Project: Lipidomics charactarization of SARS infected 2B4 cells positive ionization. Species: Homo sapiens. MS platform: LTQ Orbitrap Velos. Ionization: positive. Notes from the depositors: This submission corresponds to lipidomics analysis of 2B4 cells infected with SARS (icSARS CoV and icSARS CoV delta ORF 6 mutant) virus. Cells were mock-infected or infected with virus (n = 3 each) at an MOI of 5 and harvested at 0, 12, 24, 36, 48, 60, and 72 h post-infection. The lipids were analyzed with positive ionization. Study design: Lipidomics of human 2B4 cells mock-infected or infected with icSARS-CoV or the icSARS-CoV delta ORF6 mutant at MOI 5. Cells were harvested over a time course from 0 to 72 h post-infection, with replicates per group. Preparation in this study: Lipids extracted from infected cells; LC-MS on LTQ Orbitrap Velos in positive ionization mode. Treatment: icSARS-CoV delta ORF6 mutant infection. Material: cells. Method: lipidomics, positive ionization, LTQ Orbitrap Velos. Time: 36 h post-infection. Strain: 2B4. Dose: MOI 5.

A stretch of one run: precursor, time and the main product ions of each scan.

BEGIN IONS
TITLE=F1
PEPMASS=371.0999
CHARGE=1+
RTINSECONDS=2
91.057 141
266.998 37
268.978 77
285.009 999
299.061 52
355.069 354
END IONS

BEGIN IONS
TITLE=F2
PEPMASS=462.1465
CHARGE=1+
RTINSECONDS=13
355.258 44
420.862 153
443.479 38
444.252 179
445.082 999
445.723 43
END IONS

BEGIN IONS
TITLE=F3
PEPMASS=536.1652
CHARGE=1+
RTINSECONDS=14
91.057 33
149.045 527
167.055 180
221.084 110
223.063 74
225.043 63
239.095 63
281.051 593
299.061 999
326.965 47
341.017 61
344.976 356
359.028 119
415.036 112
END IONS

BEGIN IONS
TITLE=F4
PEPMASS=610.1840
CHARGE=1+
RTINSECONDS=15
91.058 35
149.045 143
167.055 52
221.084 238
239.095 147
281.051 133
285.009 358
299.061 203
344.977 62
355.070 999
400.984 87
415.036 87
418.995 78
END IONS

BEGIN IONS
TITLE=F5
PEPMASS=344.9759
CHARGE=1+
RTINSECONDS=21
95.085 229
120.048 150
120.966 336
159.170 129
160.941 133
226.217 174
226.278 141
233.090 159
283.265 181
288.291 236
317.092 715
326.073 366
327.072 999
327.213 580
END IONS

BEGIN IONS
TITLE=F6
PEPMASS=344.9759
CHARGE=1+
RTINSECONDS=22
213.146 34
233.057 55
249.025 41
283.148 32
285.094 52
289.121 35
299.219 47
301.096 41
309.132 50
317.171 41
326.118 126
327.110 999
328.266 121
329.007 106
END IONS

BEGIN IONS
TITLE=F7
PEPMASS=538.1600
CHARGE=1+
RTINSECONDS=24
149.045 825
151.041 223
167.055 263
281.051 587
282.051 227
283.048 536
299.061 879
300.062 435
301.058 999
345.975 187
346.974 390
417.032 193
460.948 228
521.918 342
END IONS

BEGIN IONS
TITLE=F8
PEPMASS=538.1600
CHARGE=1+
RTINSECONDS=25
281.032 77
283.005 102
493.220 49
494.312 87
502.218 68
503.224 66
505.096 258
516.353 52
519.246 257
520.238 546
521.155 999
526.379 59
528.981 138
529.871 81
END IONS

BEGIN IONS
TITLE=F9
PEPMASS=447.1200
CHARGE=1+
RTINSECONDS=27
385.161 63
387.210 63
401.219 76
402.187 65
403.184 155
411.265 150
416.329 78
419.134 61
428.252 260
429.218 999
430.199 302
431.080 675
437.974 251
438.862 112
END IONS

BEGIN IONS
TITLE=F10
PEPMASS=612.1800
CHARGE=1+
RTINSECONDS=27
133.086 369
149.045 169
221.083 256
239.095 180
283.047 121
285.010 312
286.010 131
287.006 271
299.060 135
355.069 624
356.069 430
357.067 999
402.983 148
423.196 121
END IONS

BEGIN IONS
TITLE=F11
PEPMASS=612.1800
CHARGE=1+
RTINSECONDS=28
355.026 255
356.071 174
357.074 338
552.299 99
568.287 157
576.342 143
577.345 143
593.364 321
594.345 999
595.299 373
600.206 158
600.940 114
602.043 267
603.144 243
END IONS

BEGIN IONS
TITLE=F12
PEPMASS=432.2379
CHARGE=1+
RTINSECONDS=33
98.984 421
99.044 44
133.086 510
177.113 73
208.953 61
210.950 46
344.015 68
360.026 51
361.025 84
362.025 158
396.072 76
414.079 999
414.261 132
432.241 603
END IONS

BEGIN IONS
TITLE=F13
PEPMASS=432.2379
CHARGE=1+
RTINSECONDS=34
318.772 39
320.876 154
321.949 32
322.872 105
344.008 56
386.288 39
388.169 47
396.216 34
397.193 55
413.317 48
414.163 563
415.219 999
423.031 52
423.700 34
END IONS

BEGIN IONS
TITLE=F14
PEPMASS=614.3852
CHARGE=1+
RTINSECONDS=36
357.015 115
359.166 86
554.357 70
561.401 82
570.329 124
571.287 85
578.370 116
579.320 196
596.236 961
597.354 999
602.399 75
605.736 579
606.461 136
607.933 72
END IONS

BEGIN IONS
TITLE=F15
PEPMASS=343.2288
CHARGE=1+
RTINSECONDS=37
240.216 553
243.110 85
247.256 46
283.174 36
299.073 32
307.150 35
312.996 71
325.196 999
326.160 92
326.970 142
END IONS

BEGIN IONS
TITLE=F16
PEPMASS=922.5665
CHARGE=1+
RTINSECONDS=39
361.412 175
838.660 146
862.525 290
878.452 207
880.173 179
884.921 115
900.624 174
901.374 173
902.902 670
904.713 999
905.634 165
910.287 285
913.233 281
913.969 130
END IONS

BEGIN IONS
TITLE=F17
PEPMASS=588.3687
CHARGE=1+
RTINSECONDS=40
399.278 320
425.288 123
526.384 77
535.200 159
544.265 214
545.267 92
552.621 107
553.346 896
570.289 999
571.296 884
576.686 203
578.701 156
579.625 327
580.388 169
END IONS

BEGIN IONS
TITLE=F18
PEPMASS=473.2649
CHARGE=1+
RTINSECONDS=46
411.348 86
413.160 245
415.184 82
416.253 181
417.290 144
429.275 214
431.095 175
437.149 110
438.255 113
453.293 80
455.161 999
456.193 384
457.139 86
464.259 335
END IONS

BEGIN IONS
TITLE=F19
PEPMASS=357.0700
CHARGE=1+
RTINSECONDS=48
134.994 85
245.211 95
265.312 85
267.169 201
268.008 104
268.983 557
269.739 86
283.272 76
297.215 125
313.233 94
321.185 144
339.201 999
340.072 284
341.068 129
END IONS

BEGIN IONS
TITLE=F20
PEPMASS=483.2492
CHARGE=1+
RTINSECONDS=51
171.098 67
199.069 51
227.072 270
397.236 59
415.202 958
423.306 57
439.329 64
447.316 103
448.187 91
452.999 47
465.132 999
466.158 356
466.880 54
474.102 220
END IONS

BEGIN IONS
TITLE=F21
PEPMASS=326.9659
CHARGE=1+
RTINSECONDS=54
95.086 34
98.984 706
109.101 22
120.047 22
133.086 27
174.992 186
233.036 74
285.011 25
308.063 36
326.962 999
END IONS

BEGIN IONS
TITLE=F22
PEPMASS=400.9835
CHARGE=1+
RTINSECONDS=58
201.165 120
299.258 189
300.181 334
301.212 162
311.228 166
329.202 176
341.180 98
358.969 91
365.055 141
382.386 231
383.262 999
384.151 164
385.982 195
392.142 117
END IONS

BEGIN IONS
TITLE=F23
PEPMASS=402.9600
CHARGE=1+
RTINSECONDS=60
283.228 352
314.186 91
328.996 77
341.241 69
343.190 89
356.301 69
359.221 147
367.224 140
384.378 391
385.184 999
386.061 303
386.958 210
387.960 231
393.668 220
END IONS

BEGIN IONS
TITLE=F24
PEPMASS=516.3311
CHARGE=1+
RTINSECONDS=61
373.252 98
375.292 102
415.232 117
453.245 133
456.232 149
472.411 144
473.264 131
481.186 201
485.917 94
494.894 118
498.188 999
499.237 744
507.097 248
508.113 154
END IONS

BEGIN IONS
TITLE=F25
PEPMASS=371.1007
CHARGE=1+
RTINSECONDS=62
91.057 126
149.045 49
267.000 54
268.264 42
268.978 65
285.009 999
299.061 48
355.070 385
END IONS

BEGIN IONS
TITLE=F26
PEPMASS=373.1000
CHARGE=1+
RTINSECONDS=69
91.057 207
92.898 44
124.969 44
187.097 219
204.169 49
234.197 51
254.899 52
269.000 53
283.261 140
285.010 272
286.011 139
287.007 999
357.067 486
367.791 51
END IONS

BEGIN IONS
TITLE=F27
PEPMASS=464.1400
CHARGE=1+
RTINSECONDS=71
166.132 250
231.092 209
258.323 254
289.828 231
292.300 245
318.964 241
333.665 213
372.209 198
376.084 217
404.941 999
439.216 212
END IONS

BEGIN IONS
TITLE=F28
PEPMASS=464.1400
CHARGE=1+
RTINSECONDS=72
171.217 55
339.384 87
420.117 88
420.748 57
421.726 51
422.708 89
426.065 66
429.153 92
436.328 49
446.148 825
447.095 999
449.097 58
454.546 57
455.304 122
END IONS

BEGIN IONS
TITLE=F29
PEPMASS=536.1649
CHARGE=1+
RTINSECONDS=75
149.045 409
167.055 145
221.084 110
223.063 89
239.095 62
281.051 615
299.061 999
326.965 39
341.017 76
344.976 252
359.028 149
415.036 324
520.917 90
END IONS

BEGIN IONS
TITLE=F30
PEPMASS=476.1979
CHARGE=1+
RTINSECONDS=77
221.028 51
295.094 32
369.070 240
420.249 122
443.178 62
458.439 140
459.161 999
END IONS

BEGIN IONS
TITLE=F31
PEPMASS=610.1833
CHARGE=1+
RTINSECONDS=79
91.057 40
149.045 123
167.055 44
221.084 259
239.094 150
281.051 123
285.009 369
299.061 196
344.977 60
355.069 999
400.984 84
415.037 76
418.995 67
END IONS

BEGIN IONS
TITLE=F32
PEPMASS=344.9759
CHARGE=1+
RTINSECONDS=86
233.130 40
240.967 36
301.192 49
309.308 34
313.163 36
326.118 110
327.117 999
328.111 97
328.969 118
END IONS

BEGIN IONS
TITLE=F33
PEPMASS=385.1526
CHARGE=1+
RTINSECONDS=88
110.916 376
206.784 405
241.094 350
263.043 999
264.048 617
277.139 363
287.127 893
339.868 361
344.977 907
358.340 368
368.029 399
END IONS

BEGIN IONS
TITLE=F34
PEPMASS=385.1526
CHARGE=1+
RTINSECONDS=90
227.160 116
255.201 64
273.109 68
295.176 230
303.013 79
323.024 69
329.198 65
341.127 65
342.287 57
354.822 58
357.249 99
367.307 999
368.264 240
369.166 322
END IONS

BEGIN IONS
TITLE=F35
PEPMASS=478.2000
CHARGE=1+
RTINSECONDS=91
221.056 39
337.286 52
369.103 52
371.081 171
418.228 33
436.169 32
442.083 37
445.223 91
460.246 298
461.144 999
462.046 53
468.971 68
469.769 47
END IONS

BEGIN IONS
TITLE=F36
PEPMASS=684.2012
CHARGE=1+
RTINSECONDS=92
91.058 54
149.045 284
167.056 73
221.084 245
225.043 239
239.095 151
281.050 122
285.009 174
299.062 173
341.017 384
355.069 392
359.028 999
400.985 87
429.084 170
END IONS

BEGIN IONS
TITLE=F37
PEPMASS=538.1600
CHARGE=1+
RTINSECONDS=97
149.045 765
151.041 179
167.055 305
281.050 477
282.051 260
283.048 518
299.061 874
300.062 362
301.058 999
346.972 477
417.034 199
460.948 205
521.918 417
522.917 280
END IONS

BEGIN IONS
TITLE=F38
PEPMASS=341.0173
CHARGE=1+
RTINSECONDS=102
267.259 68
280.138 53
281.109 81
284.205 56
285.206 97
296.281 43
297.134 75
298.094 77
305.259 57
322.237 236
323.107 999
324.206 146
324.999 158
326.033 236
END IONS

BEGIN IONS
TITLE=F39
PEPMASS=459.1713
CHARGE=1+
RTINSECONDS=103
399.215 86
403.250 605
411.213 82
413.292 134
415.270 214
417.137 86
423.237 100
427.428 85
437.256 88
441.153 999
442.210 798
450.052 315
450.959 286
453.148 148
END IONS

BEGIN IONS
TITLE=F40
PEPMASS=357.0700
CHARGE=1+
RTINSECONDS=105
91.057 169
93.054 30
108.044 72
268.995 44
270.975 71
285.009 306
286.010 246
287.006 999
341.035 35
357.067 852
END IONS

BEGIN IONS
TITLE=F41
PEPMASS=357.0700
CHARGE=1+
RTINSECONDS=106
135.042 73
245.266 65
267.100 293
268.090 166
268.997 999
283.204 47
285.021 63
287.156 130
297.076 56
321.192 43
338.292 42
339.145 605
340.150 167
340.980 116
END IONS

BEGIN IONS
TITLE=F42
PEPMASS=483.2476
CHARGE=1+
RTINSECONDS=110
199.112 54
227.160 107
295.266 40
415.198 999
422.391 39
423.163 58
439.218 60
447.162 83
448.115 56
460.719 38
465.136 754
466.180 272
474.481 70
483.248 120
END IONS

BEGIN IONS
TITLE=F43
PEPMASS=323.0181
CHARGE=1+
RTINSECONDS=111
98.984 12
175.003 9
251.034 30
269.983 5
295.023 45
304.023 135
305.027 41
305.169 6
323.018 999
END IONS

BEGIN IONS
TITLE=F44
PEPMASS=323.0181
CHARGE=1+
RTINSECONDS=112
201.119 60
207.176 59
209.067 72
210.947 97
263.237 113
267.114 69
277.137 62
287.168 76
288.014 57
295.137 82
304.222 154
305.196 999
306.140 265
314.704 57
END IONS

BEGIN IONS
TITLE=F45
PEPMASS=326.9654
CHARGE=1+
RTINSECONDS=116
133.096 40
174.936 130
250.984 999
267.250 36
291.295 30
297.077 46
308.295 58
309.157 188
END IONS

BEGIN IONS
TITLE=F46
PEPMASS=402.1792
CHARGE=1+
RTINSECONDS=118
99.087 77
100.139 80
212.930 91
214.268 94
217.949 100
261.198 90
283.263 849
327.058 122
344.977 999
384.061 200
386.930 596
END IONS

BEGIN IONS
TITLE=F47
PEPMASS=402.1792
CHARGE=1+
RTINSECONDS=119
283.301 352
325.157 152
330.188 57
342.254 69
346.160 51
356.286 119
358.127 84
367.178 66
374.147 61
384.073 973
385.215 999
386.982 581
393.078 80
394.674 72
END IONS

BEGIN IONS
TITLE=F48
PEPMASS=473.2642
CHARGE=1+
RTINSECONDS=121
397.248 126
411.170 109
413.122 440
415.405 106
416.258 153
427.173 120
429.280 199
431.150 406
452.661 130
455.220 999
456.210 384
458.679 90
463.830 95
464.552 395
END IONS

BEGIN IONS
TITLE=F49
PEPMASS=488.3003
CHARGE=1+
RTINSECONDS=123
401.043 77
415.190 999
416.117 72
426.262 96
429.227 60
444.313 165
445.325 65
452.201 66
467.895 72
470.292 391
471.309 324
472.523 66
479.741 68
488.299 135
END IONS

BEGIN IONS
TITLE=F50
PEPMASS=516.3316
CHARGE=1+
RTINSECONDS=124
373.242 235
425.445 110
460.419 245
463.017 152
473.167 128
480.871 286
485.683 168
494.768 142
498.208 890
499.214 999
504.148 130
504.976 120
507.231 270
511.900 137
END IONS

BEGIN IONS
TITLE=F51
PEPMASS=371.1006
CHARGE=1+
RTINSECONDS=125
91.057 141
149.045 75
167.055 43
266.999 30
268.978 66
281.051 33
285.009 999
299.061 47
355.069 369
END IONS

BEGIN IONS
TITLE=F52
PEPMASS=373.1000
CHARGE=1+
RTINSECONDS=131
91.057 190
111.044 48
149.045 41
151.042 40
187.096 142
268.995 32
270.976 58
283.264 61
285.010 228
286.010 146
287.006 999
301.057 73
303.054 35
357.067 462
END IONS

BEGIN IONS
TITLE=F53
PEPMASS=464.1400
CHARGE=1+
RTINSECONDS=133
143.126 306
177.836 310
205.805 378
225.996 339
261.167 296
305.364 329
341.060 309
404.939 999
422.437 302
429.803 312
446.008 556
END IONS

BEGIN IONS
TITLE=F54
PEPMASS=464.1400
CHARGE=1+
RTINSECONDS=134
197.922 53
339.284 65
340.208 38
404.106 87
408.265 45
428.513 72
429.378 62
436.452 47
442.299 36
446.148 914
447.196 999
455.032 174
455.830 112
458.984 36
END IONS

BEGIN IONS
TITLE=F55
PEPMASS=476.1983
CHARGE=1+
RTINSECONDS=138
221.043 57
295.018 38
369.060 200
420.244 91
443.207 53
458.270 115
459.165 999
END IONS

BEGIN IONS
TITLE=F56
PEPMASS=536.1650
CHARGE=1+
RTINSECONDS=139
91.057 49
149.045 547
167.055 188
221.084 110
223.063 70
225.043 66
239.094 60
281.051 667
299.061 999
341.017 61
344.976 356
359.028 130
415.036 124
520.918 114
END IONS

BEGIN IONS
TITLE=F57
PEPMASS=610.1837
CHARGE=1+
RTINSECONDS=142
91.057 44
149.045 141
167.055 46
221.084 280
239.094 143
281.050 131
285.009 360
299.061 204
344.977 61
355.069 999
400.984 93
415.035 62
418.995 70
END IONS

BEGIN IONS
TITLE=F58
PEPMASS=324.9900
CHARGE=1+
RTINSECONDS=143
165.088 9
269.131 7
296.030 6
297.008 12
309.960 6
313.002 5
324.986 999
END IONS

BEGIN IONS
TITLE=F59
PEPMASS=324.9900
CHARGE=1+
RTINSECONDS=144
123.154 46
155.088 50
211.137 158
255.120 89
265.202 79
268.152 46
269.189 190
280.857 130
282.216 68
290.167 162
297.205 117
306.200 85
307.115 999
308.114 232
END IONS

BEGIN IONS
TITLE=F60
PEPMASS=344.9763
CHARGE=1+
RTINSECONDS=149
233.075 33
241.259 32
301.135 32
309.122 35
316.996 37
326.102 142
327.101 999
328.134 98
328.945 146
END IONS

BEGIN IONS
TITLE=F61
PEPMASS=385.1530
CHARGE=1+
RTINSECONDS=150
241.206 100
247.307 88
255.136 88
273.012 132
287.120 77
295.100 298
339.241 83
341.183 99
349.149 150
357.219 205
367.195 999
368.157 359
369.201 325
376.038 173
END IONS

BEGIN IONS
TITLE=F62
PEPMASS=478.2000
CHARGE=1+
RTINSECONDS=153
369.181 41
370.170 44
371.086 220
434.281 44
445.127 65
460.293 319
461.136 999
461.865 50
464.175 36
468.797 37
END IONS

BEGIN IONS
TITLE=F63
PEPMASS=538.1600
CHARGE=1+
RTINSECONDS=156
149.045 653
151.042 227
167.055 246
281.051 556
282.050 253
283.047 622
299.061 792
300.061 425
301.058 999
346.973 342
417.033 609
460.948 223
521.918 379
522.915 278
END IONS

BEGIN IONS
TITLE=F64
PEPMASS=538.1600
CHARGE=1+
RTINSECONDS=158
281.002 73
282.038 45
283.026 121
505.178 335
519.207 35
520.148 233
521.130 999
522.024 41
538.164 35
END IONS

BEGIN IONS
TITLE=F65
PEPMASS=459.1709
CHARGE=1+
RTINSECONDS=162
339.284 94
361.258 91
371.329 72
385.240 60
399.170 67
403.194 291
413.275 53
415.222 109
432.246 60
440.362 67
441.165 999
442.254 569
449.886 180
450.690 226
END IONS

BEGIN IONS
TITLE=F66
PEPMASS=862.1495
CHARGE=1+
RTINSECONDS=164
431.174 44
606.275 45
677.577 52
774.164 43
809.482 240
817.586 44
818.407 57
821.868 47
827.306 338
832.756 56
843.030 39
844.463 305
845.273 999
853.261 44
END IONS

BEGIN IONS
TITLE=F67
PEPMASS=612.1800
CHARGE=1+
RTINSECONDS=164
149.045 215
221.084 286
223.079 157
239.094 215
281.050 135
285.008 396
286.009 176
287.006 370
301.057 137
355.069 668
356.070 420
357.067 999
402.978 142
417.035 135
END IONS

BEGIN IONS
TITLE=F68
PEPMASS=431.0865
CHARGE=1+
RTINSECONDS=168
318.894 108
320.902 193
343.004 88
413.085 999
END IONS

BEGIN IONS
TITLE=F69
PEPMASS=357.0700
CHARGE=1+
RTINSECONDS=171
135.070 40
245.167 93
267.057 214
267.953 152
268.984 999
285.009 39
287.096 134
313.100 73
327.044 40
338.311 45
339.151 386
340.124 168
341.071 166
347.969 45
END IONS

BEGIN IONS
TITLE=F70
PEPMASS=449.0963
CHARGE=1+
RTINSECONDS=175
351.197 55
389.270 72
393.200 151
404.164 68
405.224 133
413.305 66
430.285 178
431.316 458
432.084 628
433.060 999
438.349 94
439.733 93
440.764 69
442.433 44
END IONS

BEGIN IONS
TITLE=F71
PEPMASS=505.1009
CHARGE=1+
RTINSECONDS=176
221.158 131
281.024 203
283.105 225
341.194 114
355.094 152
448.518 130
461.252 370
469.303 129
470.327 330
486.296 203
487.284 999
488.201 381
489.114 174
496.654 410
END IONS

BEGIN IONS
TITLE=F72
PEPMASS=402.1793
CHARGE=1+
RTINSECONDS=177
103.039 109
140.173 99
179.987 103
219.929 110
240.042 117
283.262 999
298.879 112
325.039 174
326.966 141
335.653 112
338.929 116
344.976 871
384.061 184
386.931 415
END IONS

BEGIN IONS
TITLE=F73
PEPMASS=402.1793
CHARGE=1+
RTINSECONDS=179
283.294 140
325.156 81
340.104 43
355.249 53
358.146 64
360.201 50
369.077 38
371.400 50
374.356 50
384.079 519
385.144 999
385.885 42
386.952 302
393.300 78
END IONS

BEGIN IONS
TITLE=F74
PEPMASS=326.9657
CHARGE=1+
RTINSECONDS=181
95.085 16
98.984 244
153.070 20
164.921 10
174.992 21
229.101 13
233.036 54
251.047 24
268.979 16
285.010 30
308.063 37
309.068 12
311.940 22
326.963 999
END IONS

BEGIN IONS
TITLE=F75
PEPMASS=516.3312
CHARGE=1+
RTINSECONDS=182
102.128 999
145.057 39
195.797 42
200.009 40
239.981 33
298.271 35
487.112 64
END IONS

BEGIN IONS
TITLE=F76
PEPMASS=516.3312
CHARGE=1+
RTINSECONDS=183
373.232 130
415.240 98
455.489 99
460.303 208
470.380 100
472.319 115
473.207 107
474.133 98
480.219 152
481.072 271
494.604 117
498.140 668
499.166 999
507.412 366
END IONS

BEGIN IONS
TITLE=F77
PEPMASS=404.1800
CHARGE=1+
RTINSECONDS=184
123.859 131
150.918 100
183.789 110
187.821 118
344.976 644
346.953 836
386.037 999
386.088 272
387.932 376
388.933 267
END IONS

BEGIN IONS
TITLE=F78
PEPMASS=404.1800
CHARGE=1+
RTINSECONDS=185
326.992 60
344.127 63
360.209 80
361.000 100
362.064 115
369.299 38
376.305 30
386.085 999
387.133 604
388.020 126
388.914 185
389.810 31
395.045 97
395.967 54
END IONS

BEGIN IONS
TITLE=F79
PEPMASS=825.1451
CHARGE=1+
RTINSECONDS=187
477.451 62
632.619 62
639.605 203
640.658 91
687.371 105
727.583 63
739.891 57
765.511 108
781.372 74
789.732 54
792.229 108
806.445 155
807.239 999
808.309 573
END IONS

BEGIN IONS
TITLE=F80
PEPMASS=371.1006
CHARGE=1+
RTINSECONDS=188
91.057 150
149.045 133
151.042 32
167.055 44
266.998 51
268.978 75
281.050 46
283.047 34
285.009 999
299.061 61
301.059 48
355.069 392
END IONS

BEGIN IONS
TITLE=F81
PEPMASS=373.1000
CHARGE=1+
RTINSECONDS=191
91.057 194
149.046 45
151.041 53
187.096 53
268.995 45
270.974 83
283.047 41
285.009 265
286.009 152
287.006 999
301.059 67
357.066 518
END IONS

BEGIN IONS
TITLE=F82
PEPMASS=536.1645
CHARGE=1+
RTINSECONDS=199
149.045 500
167.055 174
221.084 105
223.064 73
225.043 71
239.095 54
281.051 596
299.061 999
326.965 45
341.017 71
344.976 346
359.028 126
415.036 128
520.918 68
END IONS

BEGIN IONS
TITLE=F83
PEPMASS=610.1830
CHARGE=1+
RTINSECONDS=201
91.057 45
149.045 133
167.055 54
221.084 267
239.094 147
281.051 125
285.009 350
299.061 195
344.975 52
355.069 999
400.984 91
415.035 89
418.994 68
END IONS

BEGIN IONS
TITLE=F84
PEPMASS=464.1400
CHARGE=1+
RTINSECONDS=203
92.029 105
133.117 121
230.922 121
252.213 118
255.014 131
328.890 139
365.771 123
404.940 999
427.055 141
445.999 169
END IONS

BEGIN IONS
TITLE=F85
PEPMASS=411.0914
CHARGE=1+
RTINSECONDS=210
133.074 155
274.903 442
318.233 108
326.670 102
351.345 98
353.026 106
355.279 147
369.195 724
375.286 166
376.391 95
382.940 135
393.211 999
394.273 477
402.235 106
END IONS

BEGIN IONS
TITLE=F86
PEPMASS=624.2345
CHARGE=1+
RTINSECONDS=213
149.045 402
167.055 148
221.084 999
225.043 823
235.767 61
239.094 633
281.050 210
295.103 380
299.061 410
355.077 74
359.027 64
369.116 91
501.007 51
503.081 232
END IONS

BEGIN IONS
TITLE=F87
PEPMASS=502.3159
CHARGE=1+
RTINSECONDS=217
281.139 109
341.247 36
361.353 211
415.248 119
442.317 50
449.280 45
456.409 48
460.155 49
466.110 63
467.321 123
479.920 42
484.345 398
485.351 999
493.450 217
END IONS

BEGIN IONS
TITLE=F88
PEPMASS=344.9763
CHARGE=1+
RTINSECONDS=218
315.037 36
326.298 158
327.105 999
328.110 94
329.048 178
END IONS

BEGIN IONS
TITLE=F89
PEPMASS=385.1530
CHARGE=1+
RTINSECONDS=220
247.182 76
295.050 608
295.927 88
325.170 94
329.183 70
341.204 84
343.380 69
349.140 102
357.150 110
367.160 999
368.172 286
369.154 980
376.039 80
376.774 136
END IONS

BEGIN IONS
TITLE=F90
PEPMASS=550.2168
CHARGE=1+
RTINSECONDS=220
149.045 379
167.055 160
184.072 124
209.015 40
221.084 999
225.042 548
239.095 599
281.051 221
295.103 180
299.061 345
313.114 36
355.067 94
369.122 107
479.792 43
END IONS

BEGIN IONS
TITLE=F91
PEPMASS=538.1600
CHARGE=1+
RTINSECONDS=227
280.973 75
281.977 48
283.002 107
505.080 351
520.200 83
521.107 999
END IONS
